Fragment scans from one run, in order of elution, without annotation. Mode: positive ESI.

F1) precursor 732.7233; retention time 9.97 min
TALL: m/z 255.2608	732.7225
MEDIUM: m/z 87.0522	165.1084	186.1420	227.2277	283.2962	309.3129	310.3127	729.5931
SHORT: m/z 81.0397	139.0811	145.1200	146.1380	172.0762	175.1552	213.1730	228.2266	229.2366	247.2187	256.2679	257.2642	311.3365	340.2713	410.3951	487.3958	507.4239	574.4279	574.6712	610.6619	717.8671	727.1593	730.1906	730.2681	730.7300	731.1229

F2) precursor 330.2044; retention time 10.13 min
TALL: m/z 124.0843	165.1119	207.1219	226.8914	282.8812
MEDIUM: m/z 148.0887	156.8656	166.1187	208.1096	208.1287	208.8822	228.8725	230.1389
SHORT: m/z 121.0990	136.9476	151.1114	180.8886	190.8722	197.8900	202.8694	204.8792	207.0810	215.8952	218.8776	224.0224	227.2004	234.9061	247.9162	250.9188	254.8891	262.7853	266.8258	305.9048	306.9110	309.8969	330.2078

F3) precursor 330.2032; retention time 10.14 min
TALL: m/z 148.0883	165.1128	207.1244	208.8848	226.8902	230.1361	282.8820	284.8849
MEDIUM: m/z 108.0883	124.0914	127.9800	149.0697	170.9188	172.8612	195.9376	200.8705	201.8677	209.8876	217.9830	218.8602	235.8476	246.8681	248.1479	248.8580	254.8895	258.8586	264.8847	308.8997	309.9025	316.8771
SHORT: m/z 178.1106	188.1434	215.8634	272.8818	288.2401	330.1993

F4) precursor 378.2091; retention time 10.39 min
TALL: m/z 335.1688	353.1846	355.1925	356.1978
MEDIUM: m/z 148.9859	164.9995	193.0645	227.1989	252.0445	314.8622	334.1577	336.1831	337.1841
SHORT: m/z 109.1033	143.9975	153.9890	160.9719	161.9591	171.0352	180.8912	182.0329	186.9436	189.0029	204.0584	213.9952	250.8617	266.8586	270.8399	291.1229	329.8465	333.1484	334.0263	337.8927	350.1849	351.1497	351.8511

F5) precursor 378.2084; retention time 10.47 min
TALL: m/z 164.9992	335.1649	351.1875	353.1765	355.1936	356.1952
MEDIUM: m/z 123.8938	129.9918	132.9972	133.9648	147.9844	151.9899	153.0373	158.9921	174.8991	179.1506	181.9769	200.0151	205.0172	220.8888	238.8522	253.0507	254.0904	262.9460	270.8370	276.8965	279.8344	281.0904	313.2106	329.8365	331.8197	332.8535	332.8688	337.1768	344.8686	354.2126

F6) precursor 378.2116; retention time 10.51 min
TALL: m/z 335.1685	353.1795	355.1896
MEDIUM: m/z 146.9966	226.8933	269.0821	291.8578	309.0638	331.1501	334.1671	336.1689	337.1787	351.1652	356.2099
SHORT: m/z 97.9673	134.9905	168.9279	181.0351	190.8584	200.0248	205.9473	216.0135	219.0933	220.9129	235.8650	238.0683	241.0439	255.0831	264.0758	274.0641	286.3407	334.8282	339.1862	350.3249	357.9114	363.3628

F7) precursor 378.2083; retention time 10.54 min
TALL: m/z 335.1656	353.1801	355.1938	356.1967
MEDIUM: m/z 95.0861	134.9951	177.0325	192.0553	194.0059	203.0483	227.2059	246.0664	258.8531	267.0999	267.8327	283.1142	331.1254	333.1490	336.1753	337.1748	351.1747	354.1830
SHORT: m/z 136.9703	139.9856	155.0090	155.9817	164.9971	165.0403	171.0490	189.0356	197.0250	254.8848	313.1547	336.8130	344.3138	357.8693

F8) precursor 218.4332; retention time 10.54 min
TALL: m/z 99.0432	113.9644	123.0224	131.9775	137.1284	140.9862	158.9575	163.9724	175.9581	176.9285	188.9697	192.0146	194.9960
MEDIUM: m/z 88.9482	147.9586	152.9268	156.9931	177.0862	190.9999	203.9005

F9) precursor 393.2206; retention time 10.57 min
TALL: m/z 149.0244	185.0240	329.1787	332.0186	347.1918	348.1782
MEDIUM: m/z 140.9967	165.0357	179.0117	183.0146	184.9859	189.0410	199.1702	234.8292	237.8840	243.0871	249.9298	263.1567	266.0882	275.3379	285.1179	309.1366	312.8321	325.1629	326.2908	327.1759	330.0718	337.1917	337.9264	343.3305	358.3134	359.3017	365.2040	367.8311	371.2057	379.8083

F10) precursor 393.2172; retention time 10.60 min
TALL: m/z 327.1667	329.1790	330.1849	347.1823
MEDIUM: m/z 114.9483	133.0880	142.0812	156.9925	161.0025	167.0365	179.0517	186.8293	188.0115	204.9483	206.0342	236.0383	242.9357	263.1536	269.0779	293.1280	299.3076	303.8690	307.1309	313.1603	325.1441	328.1831	336.1911	346.1923	347.1360	348.1378	348.1841	349.2017	366.3254	371.1935	377.3475	393.2208

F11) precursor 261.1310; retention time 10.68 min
TALL: m/z 261.1300
MEDIUM: m/z 110.9371	120.0826	168.9218	173.0887	187.0795	214.9250	219.1320
SHORT: m/z 118.9174	152.9865	171.0293	190.8582	197.9139	237.0075	237.9406

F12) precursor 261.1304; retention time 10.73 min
TALL: m/z 261.1322
MEDIUM: m/z 94.0659	108.9584	164.1087	217.0369	217.9262	227.9209	243.8748
SHORT: m/z 129.0542	171.9869	196.9212	214.9330	216.9317	219.9315	220.9896	226.8975	235.0719	236.9458	237.9507	257.0840	259.1106

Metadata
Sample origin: Homo sapiens
Acquired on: maXis
Method: maXis QTOF LC-MS
Study: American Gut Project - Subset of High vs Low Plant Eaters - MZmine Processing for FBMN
